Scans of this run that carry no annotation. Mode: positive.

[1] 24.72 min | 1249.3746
Mass & Abund \\
127.1512 & 3 \\
135.0086 & 4 \\
163.0595 & 6 \\
173.0672 & 4 \\
218.2646 & 3 \\
223.0631 & 10 \\
237.0791 & 100 \\
238.0796 & 22 \\
239.0744 & 10 \\
256.8954 & 4 \\
318.1246 & 4 \\
334.9213 & 4 \\
467.8234 & 4 \\
474.3151 & 4 \\
534.0659 & 3 \\
723.1193 & 4 \\
858.2563 & 4 \\
1175.1733 & 3 \\
1175.2634 & 3 \\

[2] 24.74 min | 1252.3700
Mass & Abund \\
145.1286 & 4 \\
154.1597 & 4 \\
167.1701 & 4 \\
187.9398 & 4 \\
207.0682 & 8 \\
223.0641 & 9 \\
225.0438 & 4 \\
237.0792 & 100 \\
238.0795 & 33 \\
239.0763 & 23 \\
240.0768 & 6 \\
244.1985 & 4 \\
251.9687 & 5 \\
279.1884 & 4 \\
357.7588 & 4 \\
431.1511 & 5 \\
441.9504 & 5 \\
466.2362 & 4 \\
622.3834 & 4 \\
709.1179 & 5 \\
927.7725 & 4 \\
1164.9094 & 5 \\

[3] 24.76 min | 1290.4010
Mass & Abund \\
698.4824 & 13 \\
929.6619 & 51 \\
937.6292 & 81 \\
982.7842 & 35 \\
1027.3843 & 38 \\
1206.6675 & 66 \\
1235.7732 & 40 \\
1240.9816 & 100 \\
1255.7864 & 30 \\
1272.2800 & 25 \\
1273.8220 & 21 \\

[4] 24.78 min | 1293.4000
Mass & Abund \\
601.5262 & 22 \\
758.8335 & 21 \\
1013.7491 & 14 \\
1035.1251 & 20 \\
1039.7573 & 22 \\
1041.5667 & 71 \\
1123.6786 & 38 \\
1135.0575 & 26 \\
1210.5065 & 17 \\
1215.1890 & 30 \\
1216.3267 & 19 \\
1232.9270 & 100 \\
1236.4281 & 6 \\
1237.9110 & 22 \\
1241.8612 & 19 \\
1244.1901 & 30 \\
1274.5475 & 7 \\

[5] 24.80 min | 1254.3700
Mass & Abund \\
981.1548 & 4 \\
983.2469 & 3 \\
1203.6827 & 3 \\
1205.1837 & 100 \\

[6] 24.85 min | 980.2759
Mass & Abund \\
147.0655 & 23 \\
149.0447 & 76 \\
167.0562 & 7 \\
207.0324 & 23 \\
209.0118 & 5 \\
221.0842 & 89 \\
225.0427 & 51 \\
239.0953 & 26 \\
266.9978 & 18 \\
281.0511 & 100 \\
285.0099 & 29 \\
295.1019 & 6 \\
299.0616 & 68 \\
326.9669 & 16 \\
341.0176 & 84 \\
344.9763 & 15 \\
355.0698 & 81 \\
359.0288 & 67 \\
400.9849 & 18 \\
415.0366 & 34 \\
429.0887 & 15 \\
474.9997 & 6 \\

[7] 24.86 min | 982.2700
Mass & Abund \\
147.0658 & 28 \\
149.0446 & 82 \\
207.0312 & 20 \\
221.0845 & 100 \\
222.0835 & 29 \\
225.0425 & 70 \\
239.0940 & 43 \\
281.0504 & 97 \\
282.0515 & 37 \\
283.0476 & 32 \\
285.0085 & 25 \\
299.0615 & 74 \\
300.0624 & 25 \\
341.0180 & 81 \\
342.0175 & 33 \\
343.0140 & 37 \\
355.0700 & 76 \\
356.0713 & 31 \\
357.0643 & 41 \\
359.0285 & 55 \\
360.0295 & 23 \\
415.0380 & 27 \\

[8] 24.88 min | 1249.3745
Mass & Abund \\
905.2007 & 3 \\
977.4755 & 3 \\
979.2200 & 10 \\
1199.6722 & 7 \\
1200.6909 & 28 \\
1201.3057 & 100 \\

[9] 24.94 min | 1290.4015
Mass & Abund \\
956.7163 & 42 \\
965.1704 & 45 \\
979.5916 & 43 \\
1050.8569 & 34 \\
1053.1788 & 35 \\
1117.1860 & 53 \\
1143.0165 & 48 \\
1144.1132 & 42 \\
1173.1136 & 44 \\
1175.7292 & 48 \\
1198.9008 & 56 \\
1203.1034 & 45 \\
1206.7416 & 85 \\
1221.1293 & 35 \\
1230.8849 & 73 \\
1233.7227 & 44 \\
1244.1571 & 42 \\
1249.1479 & 81 \\
1256.1360 & 40 \\
1257.4248 & 51 \\
1272.8418 & 93 \\
1274.0547 & 100 \\

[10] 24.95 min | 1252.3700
Mass & Abund \\
981.2496 & 6 \\
1191.9310 & 4 \\
1202.3748 & 20 \\
1203.3453 & 100 \\
1234.0614 & 8 \\

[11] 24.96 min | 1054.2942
Mass & Abund \\
147.0656 & 23 \\
149.0447 & 72 \\
207.0321 & 18 \\
221.0843 & 100 \\
222.0843 & 22 \\
225.0428 & 56 \\
239.0949 & 27 \\
266.9991 & 27 \\
281.0510 & 97 \\
282.0514 & 27 \\
285.0097 & 33 \\
299.0615 & 63 \\
300.0617 & 25 \\
341.0176 & 67 \\
342.0180 & 29 \\
344.9757 & 17 \\
355.0699 & 98 \\
356.0711 & 48 \\
359.0284 & 43 \\
360.0283 & 22 \\
400.9838 & 17 \\
415.0361 & 33 \\

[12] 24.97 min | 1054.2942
Mass & Abund \\
147.0654 & 20 \\
149.0447 & 63 \\
167.0554 & 8 \\
207.0320 & 18 \\
209.0114 & 6 \\
221.0842 & 87 \\
225.0427 & 46 \\
239.0949 & 23 \\
266.9986 & 22 \\
281.0509 & 92 \\
285.0095 & 36 \\
299.0613 & 58 \\
324.9867 & 5 \\
326.9655 & 13 \\
341.0175 & 71 \\
344.9757 & 17 \\
355.0696 & 100 \\
359.0284 & 48 \\
400.9841 & 25 \\
415.0364 & 37 \\
429.0886 & 14 \\
475.0030 & 6 \\

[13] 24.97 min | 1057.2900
Mass & Abund \\
147.0654 & 24 \\
149.0446 & 83 \\
221.0841 & 100 \\
222.0846 & 29 \\
223.0804 & 20 \\
225.0426 & 54 \\
239.0947 & 31 \\
281.0508 & 75 \\
282.0512 & 40 \\
283.0480 & 30 \\
285.0093 & 31 \\
299.0612 & 55 \\
300.0622 & 27 \\
341.0172 & 53 \\
342.0176 & 35 \\
343.0152 & 28 \\
355.0692 & 65 \\
356.0699 & 53 \\
357.0668 & 39 \\
359.0283 & 34 \\
360.0289 & 20 \\
417.0345 & 20 \\

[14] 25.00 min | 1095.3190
Mass & Abund \\
344.1001 & 3 \\
382.2812 & 11 \\
517.2360 & 6 \\
785.7900 & 32 \\
813.5957 & 11 \\
835.8467 & 7 \\
891.8162 & 13 \\
923.5994 & 19 \\
983.7863 & 16 \\
1020.9012 & 10 \\
1030.6782 & 7 \\
1033.2557 & 19 \\
1034.9443 & 19 \\
1036.9957 & 8 \\
1057.4497 & 6 \\
1059.1404 & 17 \\
1060.3402 & 16 \\
1063.5925 & 4 \\
1066.5472 & 15 \\
1077.7665 & 100 \\
1078.8446 & 12 \\

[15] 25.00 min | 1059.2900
Mass & Abund \\
149.0447 & 92 \\
151.0416 & 36 \\
221.0843 & 100 \\
222.0846 & 46 \\
223.0805 & 45 \\
225.0429 & 60 \\
281.0509 & 84 \\
282.0518 & 54 \\
283.0484 & 65 \\
285.0097 & 37 \\
299.0609 & 47 \\
300.0613 & 33 \\
301.0587 & 40 \\
341.0175 & 37 \\
342.0173 & 38 \\
343.0156 & 47 \\
355.0695 & 64 \\
356.0706 & 52 \\
357.0673 & 74 \\
358.0675 & 44 \\
360.0307 & 30 \\
361.0254 & 37 \\

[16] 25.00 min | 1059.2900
Mass & Abund \\
266.9418 & 18 \\
268.9564 & 17 \\
281.0029 & 35 \\
282.0014 & 30 \\
283.0096 & 38 \\
283.9936 & 17 \\
340.9868 & 14 \\
342.9712 & 21 \\
355.0367 & 68 \\
356.0431 & 62 \\
357.0434 & 100 \\
358.0313 & 62 \\
359.0258 & 26 \\
429.0585 & 21 \\
430.0561 & 29 \\
431.0252 & 50 \\
432.0399 & 28 \\
433.1394 & 19 \\
504.1187 & 17 \\
505.0776 & 31 \\
506.0458 & 33 \\
507.0950 & 20 \\

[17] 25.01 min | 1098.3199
Mass & Abund \\
251.0028 & 14 \\
281.0197 & 32 \\
356.3557 & 42 \\
367.0793 & 13 \\
877.1895 & 36 \\
1013.6199 & 21 \\
1021.4697 & 33 \\
1024.1820 & 53 \\
1037.8671 & 100 \\
1039.6720 & 35 \\
1040.5444 & 30 \\
1080.1290 & 32 \\
1081.1168 & 46 \\

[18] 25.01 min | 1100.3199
Mass & Abund \\
265.3041 & 29 \\
355.1689 & 13 \\
733.7568 & 18 \\
759.5571 & 23 \\
769.2858 & 27 \\
775.8622 & 21 \\
827.8922 & 34 \\
829.7142 & 31 \\
863.0556 & 44 \\
916.8554 & 41 \\
969.0442 & 62 \\
980.4332 & 22 \\
1011.9665 & 21 \\
1039.8770 & 78 \\
1040.9906 & 79 \\
1041.9635 & 74 \\
1051.3114 & 13 \\
1059.6927 & 26 \\
1063.9376 & 36 \\
1064.8206 & 22 \\
1066.4995 & 100 \\
1075.1946 & 100 \\

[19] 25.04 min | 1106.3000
Mass & Abund \\
470.1553 & 28 \\
647.3550 & 23 \\
673.6058 & 29 \\
674.6152 & 45 \\
755.8845 & 30 \\
761.8264 & 25 \\
973.6747 & 31 \\
976.0521 & 25 \\
986.2655 & 32 \\
1009.7103 & 64 \\
1028.9431 & 26 \\
1041.0538 & 45 \\
1048.8896 & 22 \\
1059.8296 & 32 \\
1061.8409 & 31 \\
1063.0142 & 32 \\
1068.7424 & 35 \\
1075.1184 & 100 \\
1075.9576 & 57 \\
1077.8616 & 25 \\
1087.7656 & 27 \\
1088.8197 & 55 \\

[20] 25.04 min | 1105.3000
Mass & Abund \\
486.3926 & 23 \\
760.3669 & 35 \\
845.8096 & 13 \\
896.0377 & 22 \\
943.6113 & 16 \\
965.1697 & 21 \\
972.5342 & 28 \\
984.7744 & 14 \\
1017.8510 & 27 \\
1019.7485 & 28 \\
1027.9684 & 16 \\
1036.8214 & 28 \\
1045.7174 & 45 \\
1046.8397 & 52 \\
1052.0387 & 14 \\
1056.1376 & 30 \\
1057.7625 & 21 \\
1069.8341 & 23 \\
1074.4828 & 66 \\
1078.9243 & 19 \\
1086.5891 & 65 \\
1087.8561 & 100 \\

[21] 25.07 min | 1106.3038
Mass & Abund \\
692.7339 & 8 \\
697.4506 & 11 \\
975.6906 & 8 \\
978.5839 & 10 \\
1007.8899 & 13 \\
1020.1802 & 8 \\
1021.0796 & 28 \\
1023.0724 & 12 \\
1034.1263 & 11 \\
1047.9960 & 36 \\
1048.6444 & 14 \\
1050.5127 & 14 \\
1061.6854 & 14 \\
1062.4929 & 11 \\
1063.9928 & 11 \\
1065.1678 & 9 \\
1072.0364 & 12 \\
1074.8348 & 100 \\
1075.8147 & 63 \\
1077.2344 & 17 \\
1090.1379 & 31 \\
1091.2161 & 46 \\

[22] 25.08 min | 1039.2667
Mass & Abund \\
789.6180 & 6 \\
882.0026 & 8 \\
903.7010 & 8 \\
923.7373 & 6 \\
930.0400 & 7 \\
951.0059 & 19 \\
951.8543 & 14 \\
967.4428 & 9 \\
976.9241 & 15 \\
977.9524 & 18 \\
978.9244 & 14 \\
979.8828 & 30 \\
981.7855 & 10 \\
986.8825 & 22 \\
992.8566 & 9 \\
1002.7518 & 9 \\
1003.8287 & 14 \\
1011.1600 & 8 \\
1020.9449 & 100 \\
1021.9710 & 47 \\
1022.8968 & 9 \\
1031.4553 & 6 \\

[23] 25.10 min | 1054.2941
Mass & Abund \\
147.0655 & 26 \\
149.0447 & 80 \\
207.0325 & 21 \\
221.0843 & 100 \\
222.0853 & 21 \\
225.0426 & 55 \\
239.0953 & 28 \\
266.9986 & 20 \\
281.0511 & 90 \\
282.0503 & 24 \\
285.0090 & 36 \\
299.0612 & 58 \\
300.0618 & 19 \\
341.0174 & 75 \\
342.0170 & 23 \\
355.0697 & 92 \\
356.0699 & 44 \\
359.0276 & 43 \\
360.0284 & 21 \\
400.9865 & 19 \\
415.0361 & 25 \\
416.0369 & 23 \\

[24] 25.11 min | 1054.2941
Mass & Abund \\
147.0653 & 18 \\
149.0446 & 58 \\
167.0558 & 7 \\
207.0319 & 17 \\
221.0840 & 85 \\
225.0425 & 43 \\
239.0950 & 23 \\
266.9984 & 23 \\
281.0509 & 89 \\
285.0092 & 34 \\
299.0611 & 60 \\
326.9664 & 13 \\
341.0172 & 66 \\
344.9756 & 16 \\
355.0694 & 100 \\
359.0278 & 40 \\
400.9835 & 22 \\
415.0366 & 35 \\
418.9964 & 6 \\
429.0886 & 11 \\
460.9484 & 4 \\
475.0024 & 6 \\

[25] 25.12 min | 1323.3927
Mass & Abund \\
163.0603 & 3 \\
207.0681 & 6 \\
223.0635 & 10 \\
237.0792 & 100 \\
238.0793 & 21 \\
239.0761 & 8 \\
852.4548 & 3 \\

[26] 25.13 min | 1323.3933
Mass & Abund \\
163.0609 & 6 \\
207.0690 & 9 \\
223.0623 & 11 \\
237.0792 & 100 \\
238.0803 & 16 \\
299.0617 & 4 \\
311.0957 & 4 \\
750.1499 & 3 \\
1246.5856 & 3 \\

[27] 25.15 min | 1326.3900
Mass & Abund \\
94.0402 & 5 \\
96.0348 & 6 \\
152.0088 & 5 \\
163.8681 & 5 \\
164.1252 & 5 \\
183.8403 & 5 \\
219.1784 & 5 \\
237.0792 & 100 \\
238.0796 & 27 \\
239.0753 & 26 \\
246.0728 & 6 \\
269.2987 & 6 \\
282.7711 & 5 \\
293.8358 & 5 \\
535.3807 & 6 \\
548.0560 & 5 \\
630.8750 & 6 \\
771.6827 & 6 \\
799.3712 & 5 \\
1105.9114 & 5 \\
1281.5394 & 6 \\

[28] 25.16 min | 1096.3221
Mass & Abund \\
307.2071 & 14 \\
309.0137 & 14 \\
616.5299 & 11 \\
656.2990 & 25 \\
788.7656 & 39 \\
853.9821 & 16 \\
891.8392 & 29 \\
893.7075 & 57 \\
905.8231 & 23 \\
924.9619 & 11 \\
960.7755 & 14 \\
979.8400 & 10 \\
1007.2184 & 21 \\
1008.6152 & 12 \\
1036.9460 & 60 \\
1037.8545 & 19 \\
1039.1013 & 16 \\
1050.1337 & 8 \\
1065.4696 & 67 \\
1074.7446 & 27 \\
1079.1310 & 100 \\
1079.9359 & 68 \\

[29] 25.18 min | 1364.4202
Mass & Abund \\
853.7620 & 49 \\
899.8445 & 47 \\
971.8239 & 13 \\
986.7915 & 33 \\
995.9233 & 36 \\
1044.6664 & 21 \\
1137.5997 & 28 \\
1252.1335 & 5 \\
1291.1555 & 22 \\
1305.0085 & 15 \\
1306.0236 & 16 \\
1308.2614 & 100 \\
1311.9880 & 44 \\
1313.7919 & 15 \\
1329.8485 & 20 \\
1330.7812 & 15 \\
1347.2751 & 12 \\

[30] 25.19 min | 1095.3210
Mass & Abund \\
640.7547 & 18 \\
789.6023 & 11 \\
811.6017 & 11 \\
838.1078 & 17 \\
878.5207 & 13 \\
893.7634 & 12 \\
916.0762 & 21 \\
965.9229 & 16 \\
978.2636 & 11 \\
997.0535 & 16 \\
1009.0988 & 25 \\
1034.0201 & 11 \\
1036.0543 & 18 \\
1036.9448 & 14 \\
1037.8363 & 28 \\
1039.8074 & 13 \\
1053.1946 & 13 \\
1058.6597 & 10 \\
1060.6952 & 30 \\
1075.9536 & 19 \\
1077.9191 & 100 \\
1078.9960 & 23 \\

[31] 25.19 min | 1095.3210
Mass & Abund \\
428.2087 & 29 \\
679.3932 & 17 \\
787.5604 & 79 \\
817.5417 & 10 \\
823.5106 & 11 \\
912.4055 & 19 \\
937.8582 & 12 \\
952.7706 & 16 \\
979.8243 & 11 \\
981.9592 & 22 \\
1008.0262 & 21 \\
1010.7070 & 11 \\
1032.8556 & 21 \\
1033.8884 & 33 \\
1034.6500 & 15 \\
1035.9666 & 14 \\
1037.1094 & 15 \\
1049.6194 & 13 \\
1075.0588 & 34 \\
1076.9812 & 100 \\
1077.9395 & 89 \\
1078.8262 & 18 \\

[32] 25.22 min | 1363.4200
Mass & Abund \\
417.2664 & 35 \\
489.9584 & 35 \\
761.6733 & 42 \\
783.4445 & 17 \\
805.3636 & 49 \\
811.7540 & 28 \\
824.8903 & 56 \\
869.7943 & 25 \\
964.8333 & 42 \\
1003.7897 & 31 \\
1142.3367 & 20 \\
1147.9432 & 27 \\
1169.0100 & 27 \\
1249.9001 & 24 \\
1278.2220 & 25 \\
1298.9208 & 46 \\
1303.5492 & 73 \\
1308.8949 & 27 \\
1314.9667 & 19 \\
1345.0814 & 100 \\
1345.9296 & 55 \\
1347.3112 & 24 \\

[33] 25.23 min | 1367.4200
Mass & Abund \\
326.9714 & 18 \\
367.1515 & 15 \\
631.1891 & 23 \\
709.4623 & 21 \\
712.6375 & 17 \\
951.8119 & 17 \\
995.9620 & 16 \\
1009.0723 & 16 \\
1027.6488 & 16 \\
1206.0502 & 22 \\
1264.9841 & 14 \\
1293.1493 & 56 \\
1303.0657 & 40 \\
1305.0875 & 27 \\
1307.6871 & 29 \\
1308.4374 & 32 \\
1310.1392 & 34 \\
1321.3540 & 12 \\
1324.2474 & 29 \\
1331.3949 & 12 \\
1349.0555 & 70 \\
1367.4404 & 100 \\

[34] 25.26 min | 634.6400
Mass & Abund \\
252.2685 & 9 \\
253.2721 & 12 \\
254.2755 & 3 \\
264.2687 & 72 \\
265.2719 & 100 \\
266.2748 & 28 \\
282.2793 & 17 \\
283.2823 & 22 \\
284.2851 & 7 \\
368.3890 & 8 \\
616.6367 & 16 \\
634.6436 & 6 \\

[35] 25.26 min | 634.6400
Mass & Abund \\
264.2354 & 38 \\
265.2395 & 46 \\
266.2204 & 21 \\
282.2350 & 5 \\
283.2233 & 5 \\
368.3716 & 4 \\
369.3769 & 4 \\
603.5967 & 4 \\
604.5890 & 12 \\
615.6523 & 27 \\
616.5761 & 100 \\

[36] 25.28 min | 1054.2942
Mass & Abund \\
147.0656 & 17 \\
149.0447 & 60 \\
167.0555 & 5 \\
184.0730 & 8 \\
207.0321 & 16 \\
209.0126 & 4 \\
221.0842 & 83 \\
225.0427 & 43 \\
239.0949 & 25 \\
266.9989 & 24 \\
281.0510 & 79 \\
285.0094 & 31 \\
299.0614 & 56 \\
324.9873 & 5 \\
326.9653 & 12 \\
341.0174 & 63 \\
344.9751 & 16 \\
355.0696 & 100 \\
359.0284 & 45 \\
400.9837 & 20 \\
415.0363 & 37 \\
429.0877 & 13 \\

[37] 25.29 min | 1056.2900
Mass & Abund \\
147.0658 & 29 \\
149.0447 & 86 \\
207.0316 & 20 \\
221.0845 & 100 \\
222.0860 & 21 \\
225.0428 & 55 \\
239.0953 & 32 \\
266.9988 & 21 \\
281.0511 & 90 \\
282.0523 & 22 \\
283.0486 & 17 \\
285.0100 & 28 \\
299.0613 & 58 \\
300.0617 & 23 \\
341.0175 & 57 \\
342.0176 & 23 \\
343.0181 & 18 \\
355.0700 & 86 \\
356.0699 & 32 \\
357.0680 & 29 \\
359.0287 & 44 \\
415.0372 & 19 \\

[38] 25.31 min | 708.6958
Mass & Abund \\
227.1797 & 10 \\
276.0059 & 10 \\
341.1950 & 19 \\
383.3786 & 12 \\
409.4191 & 12 \\
411.2568 & 30 \\
435.4786 & 14 \\
521.3851 & 14 \\
523.4304 & 15 \\
603.3506 & 13 \\
632.4617 & 100 \\
635.3368 & 11 \\
645.4945 & 14 \\
648.1196 & 24 \\
649.9177 & 31 \\
650.6121 & 100 \\
651.4375 & 11 \\
652.3762 & 16 \\
662.4564 & 17 \\
673.5223 & 59 \\
690.4068 & 94 \\
691.3958 & 77 \\

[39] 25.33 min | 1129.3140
Mass & Abund \\
147.0655 & 27 \\
149.0447 & 84 \\
207.0322 & 22 \\
221.0842 & 100 \\
222.0845 & 19 \\
225.0428 & 67 \\
239.0949 & 32 \\
266.9986 & 24 \\
281.0510 & 83 \\
282.0515 & 24 \\
285.0095 & 38 \\
299.0615 & 52 \\
341.0173 & 74 \\
342.0180 & 28 \\
343.0154 & 24 \\
355.0697 & 83 \\
356.0706 & 31 \\
357.0671 & 27 \\
359.0282 & 48 \\
360.0284 & 20 \\
400.9842 & 18 \\
415.0368 & 17 \\

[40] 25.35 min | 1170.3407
Mass & Abund \\
355.3001 & 26 \\
595.2212 & 22 \\
713.3593 & 26 \\
823.4635 & 22 \\
836.7003 & 37 \\
837.5303 & 19 \\
865.5793 & 16 \\
871.6742 & 19 \\
919.5837 & 20 \\
927.4441 & 19 \\
961.7986 & 33 \\
1037.1019 & 19 \\
1038.2021 & 30 \\
1040.3667 & 21 \\
1086.6458 & 32 \\
1106.0166 & 26 \\
1110.0433 & 26 \\
1111.0021 & 34 \\
1120.9426 & 16 \\
1135.5764 & 19 \\
1152.7765 & 100 \\
1153.7622 & 37 \\

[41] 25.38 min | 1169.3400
Mass & Abund \\
752.8362 & 4 \\
834.5671 & 14 \\
979.1764 & 10 \\
1063.0292 & 100 \\
1109.2828 & 16 \\
1110.0243 & 42 \\
1133.8381 & 28 \\
1149.6732 & 20 \\
1150.8340 & 16 \\
1152.0527 & 20 \\

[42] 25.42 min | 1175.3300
Mass & Abund \\
297.0652 & 10 \\
378.3672 & 15 \\
511.3777 & 14 \\
604.0350 & 19 \\
754.6012 & 6 \\
770.5295 & 17 \\
772.3354 & 16 \\
785.4460 & 5 \\
876.4623 & 17 \\
904.5341 & 17 \\
1033.6167 & 35 \\
1039.5792 & 29 \\
1054.0503 & 13 \\
1060.1526 & 26 \\
1093.4110 & 39 \\
1100.7291 & 7 \\
1115.9254 & 19 \\
1126.3015 & 100 \\
1128.9990 & 35 \\
1148.6954 & 42 \\
1157.2687 & 58 \\
1158.3802 & 16 \\

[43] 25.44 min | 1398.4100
Mass & Abund \\
1126.2413 & 4 \\
1127.2646 & 12 \\
1347.2584 & 3 \\
1348.6321 & 47 \\
1349.2921 & 100 \\

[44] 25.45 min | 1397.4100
Mass & Abund \\
1125.0216 & 4 \\
1126.0914 & 12 \\
1347.1013 & 12 \\
1348.1989 & 100 \\

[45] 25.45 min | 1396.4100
Mass & Abund \\
1051.2542 & 4 \\
1124.5946 & 5 \\
1125.2745 & 10 \\
1345.7227 & 5 \\
1346.6416 & 24 \\
1347.2930 & 100 \\

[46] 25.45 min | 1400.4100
Mass & Abund \\
1127.1835 & 4 \\
1128.2184 & 5 \\
1129.1755 & 7 \\
1349.5431 & 6 \\
1350.6316 & 28 \\
1351.2719 & 100 \\

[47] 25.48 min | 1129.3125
Mass & Abund \\
147.0655 & 21 \\
149.0447 & 82 \\
207.0320 & 30 \\
221.0843 & 100 \\
222.0841 & 21 \\
225.0428 & 68 \\
239.0959 & 28 \\
266.9989 & 31 \\
281.0506 & 90 \\
282.0513 & 21 \\
285.0095 & 42 \\
299.0621 & 53 \\
341.0172 & 99 \\
342.0174 & 38 \\
344.9745 & 16 \\
355.0699 & 92 \\
356.0705 & 36 \\
359.0280 & 55 \\
360.0288 & 19 \\
400.9829 & 23 \\
415.0374 & 22 \\
416.0388 & 16 \\

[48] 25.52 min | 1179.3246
Mass & Abund \\
381.2651 & 15 \\
459.2476 & 13 \\
503.4706 & 16 \\
571.4669 & 13 \\
781.6537 & 27 \\
933.7436 & 15 \\
963.9009 & 18 \\
973.7112 & 15 \\
993.9379 & 31 \\
1036.0322 & 15 \\
1066.0746 & 16 \\
1092.7510 & 18 \\
1118.1693 & 37 \\
1122.4816 & 34 \\
1136.1519 & 19 \\
1141.3173 & 22 \\
1146.8856 & 37 \\
1148.6947 & 14 \\
1151.5289 & 13 \\
1160.8258 & 26 \\
1162.1013 & 100 \\
1162.9529 & 32 \\

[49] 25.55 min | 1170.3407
Mass & Abund \\
656.5797 & 6 \\
719.2820 & 20 \\
827.4728 & 15 \\
917.1516 & 22 \\
919.6306 & 18 \\
984.9535 & 7 \\
996.0403 & 28 \\
1080.8434 & 24 \\
1112.0668 & 55 \\
1115.9856 & 7 \\
1136.1252 & 13 \\
1144.7911 & 8 \\
1152.9684 & 100 \\
1153.9183 & 36 \\

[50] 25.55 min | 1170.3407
Mass & Abund \\
437.2948 & 12 \\
523.1834 & 45 \\
657.6606 & 63 \\
836.6437 & 14 \\
837.8698 & 37 \\
965.9086 & 49 \\
1064.2606 & 43 \\
1066.0864 & 36 \\
1067.8872 & 26 \\
1081.1718 & 30 \\
1085.8966 & 31 \\
1096.0392 & 40 \\
1113.0707 & 90 \\
1122.0103 & 34 \\
1148.8119 & 14 \\
1151.7231 & 54 \\
1152.7823 & 100 \\
1161.0717 & 23 \\

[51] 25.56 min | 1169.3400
Mass & Abund \\
405.3500 & 23 \\
453.3440 & 21 \\
721.7423 & 11 \\
811.5534 & 11 \\
819.6685 & 28 \\
820.6241 & 12 \\
868.8322 & 16 \\
870.7606 & 13 \\
887.7983 & 18 \\
888.7189 & 25 \\
969.8807 & 21 \\
1039.2091 & 34 \\
1056.2087 & 10 \\
1107.1042 & 22 \\
1110.8875 & 9 \\
1122.1359 & 32 \\
1131.7607 & 14 \\
1132.6359 & 8 \\
1140.2195 & 10 \\
1150.8542 & 100 \\
1151.9464 & 26 \\
1154.9338 & 13 \\

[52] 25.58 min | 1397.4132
Mass & Abund \\
104.9922 & 4 \\
201.1801 & 5 \\
202.9804 & 4 \\
223.0634 & 10 \\
225.0489 & 5 \\
237.0795 & 100 \\
238.0794 & 22 \\
239.0777 & 10 \\
249.8379 & 5 \\
254.8456 & 5 \\
271.7760 & 5 \\
311.0972 & 7 \\
352.7672 & 5 \\
366.3493 & 4 \\
375.0300 & 5 \\
463.8717 & 5 \\
543.0135 & 5 \\
563.7707 & 5 \\
574.9821 & 4 \\
615.2367 & 4 \\
768.2997 & 5 \\
1174.6158 & 5 \\

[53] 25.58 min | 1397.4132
Mass & Abund \\
1126.3760 & 8 \\
1127.2714 & 15 \\
1347.5161 & 8 \\
1348.8064 & 54 \\
1349.4460 & 100 \\

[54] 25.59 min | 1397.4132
Mass & Abund \\
125.8961 & 4 \\
155.0609 & 4 \\
163.0611 & 6 \\
175.9108 & 3 \\
207.0681 & 7 \\
221.0843 & 4 \\
223.0635 & 11 \\
225.0420 & 5 \\
237.0791 & 100 \\
238.0798 & 18 \\
281.3330 & 4 \\
311.0948 & 6 \\
1139.9425 & 4 \\
1251.2307 & 3 \\

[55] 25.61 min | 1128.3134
Mass & Abund \\
147.0656 & 26 \\
149.0448 & 86 \\
207.0320 & 21 \\
221.0842 & 100 \\
222.0856 & 19 \\
225.0428 & 63 \\
239.0947 & 17 \\
266.9992 & 27 \\
281.0511 & 81 \\
282.0516 & 30 \\
285.0096 & 43 \\
299.0617 & 64 \\
300.0623 & 20 \\
341.0170 & 78 \\
342.0180 & 35 \\
355.0696 & 73 \\
356.0712 & 40 \\
359.0284 & 54 \\
360.0293 & 20 \\
400.9833 & 18 \\
415.0347 & 18 \\
416.0374 & 15 \\

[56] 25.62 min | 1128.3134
Mass & Abund \\
147.0656 & 19 \\
149.0448 & 77 \\
167.0557 & 9 \\
207.0322 & 26 \\
209.0121 & 7 \\
221.0844 & 97 \\
225.0431 & 58 \\
239.0951 & 32 \\
266.9996 & 22 \\
281.0511 & 88 \\
285.0098 & 45 \\
299.0616 & 60 \\
324.9860 & 6 \\
326.9650 & 15 \\
341.0176 & 96 \\
344.9768 & 19 \\
355.0697 & 100 \\
359.0284 & 56 \\
400.9842 & 24 \\
415.0364 & 29 \\
429.0879 & 22 \\
474.9987 & 8 \\

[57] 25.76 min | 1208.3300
Mass & Abund \\
280.9170 & 42 \\
281.9291 & 34 \\
283.0455 & 45 \\
284.0218 & 24 \\
326.9594 & 26 \\
340.9452 & 32 \\
342.9178 & 45 \\
354.9927 & 42 \\
356.0228 & 56 \\
356.9856 & 72 \\
357.9846 & 48 \\
359.0444 & 39 \\
429.0288 & 62 \\
430.0206 & 91 \\
431.0086 & 100 \\
432.0873 & 78 \\
433.0453 & 60 \\
503.0386 & 25 \\
504.0216 & 35 \\
505.0109 & 60 \\
506.0667 & 37 \\
507.0546 & 44 \\

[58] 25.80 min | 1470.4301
Mass & Abund \\
1199.3608 & 10 \\
1420.6327 & 13 \\
1421.3049 & 100 \\
1436.1984 & 5 \\

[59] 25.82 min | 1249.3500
Mass & Abund \\
515.5511 & 97 \\
517.1325 & 21 \\
555.3000 & 35 \\
572.5075 & 20 \\
795.6259 & 24 \\
900.9390 & 14 \\
914.7078 & 97 \\
915.7296 & 21 \\
955.6515 & 71 \\
996.8134 & 13 \\
1019.2123 & 22 \\
1064.5497 & 100 \\
1146.2231 & 41 \\
1189.1711 & 31 \\
1200.2993 & 48 \\
1204.8201 & 29 \\
1207.3854 & 78 \\
1212.7657 & 97 \\
1220.9794 & 50 \\
1230.9214 & 84 \\
1231.7346 & 95 \\
1232.3395 & 28 \\

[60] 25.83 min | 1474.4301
Mass & Abund \\
1129.3098 & 13 \\
1201.2148 & 7 \\
1203.1515 & 4 \\
1412.3518 & 3 \\
1413.1635 & 3 \\
1424.4194 & 36 \\
1425.3149 & 100 \\

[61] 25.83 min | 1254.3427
Mass & Abund \\
853.2201 & 23 \\
891.5811 & 16 \\
920.7750 & 28 \\
921.7386 & 25 \\
938.7175 & 20 \\
976.7333 & 18 \\
994.6494 & 20 \\
1079.2561 & 20 \\
1120.6273 & 15 \\
1122.7518 & 27 \\
1140.7334 & 28 \\
1141.6948 & 15 \\
1169.9718 & 26 \\
1181.2262 & 16 \\
1195.0967 & 29 \\
1196.0388 & 26 \\
1211.1116 & 31 \\
1211.9840 & 26 \\
1217.8009 & 24 \\
1224.6385 & 33 \\
1236.7880 & 96 \\
1237.8633 & 100 \\

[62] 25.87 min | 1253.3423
Mass & Abund \\
400.3442 & 25 \\
661.4147 & 19 \\
811.9949 & 18 \\
860.6817 & 24 \\
997.6031 & 20 \\
1001.4459 & 31 \\
1008.0157 & 22 \\
1022.8117 & 21 \\
1041.8680 & 33 \\
1060.1082 & 21 \\
1078.2573 & 35 \\
1105.8820 & 19 \\
1121.7104 & 36 \\
1180.0443 & 35 \\
1193.9296 & 100 \\
1194.6248 & 33 \\
1205.3212 & 34 \\
1211.0415 & 30 \\
1213.7584 & 18 \\
1222.8577 & 29 \\
1235.9258 & 81 \\
1236.9541 & 42 \\

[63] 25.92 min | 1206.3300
Mass & Abund \\
280.9960 & 34 \\
282.2306 & 24 \\
283.1009 & 18 \\
327.1924 & 18 \\
340.9763 & 60 \\
342.0408 & 29 \\
343.0500 & 48 \\
345.1599 & 15 \\
355.1115 & 55 \\
356.0704 & 52 \\
357.0900 & 52 \\
361.1245 & 18 \\
429.1223 & 64 \\
430.1136 & 71 \\
431.1647 & 100 \\
432.1090 & 26 \\
503.0650 & 34 \\
504.2045 & 24 \\
505.1082 & 58 \\
506.2182 & 16 \\
507.2093 & 22 \\
1189.2445 & 19 \\

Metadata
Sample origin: Homo sapiens
Mass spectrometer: LTQ Velos ETD
This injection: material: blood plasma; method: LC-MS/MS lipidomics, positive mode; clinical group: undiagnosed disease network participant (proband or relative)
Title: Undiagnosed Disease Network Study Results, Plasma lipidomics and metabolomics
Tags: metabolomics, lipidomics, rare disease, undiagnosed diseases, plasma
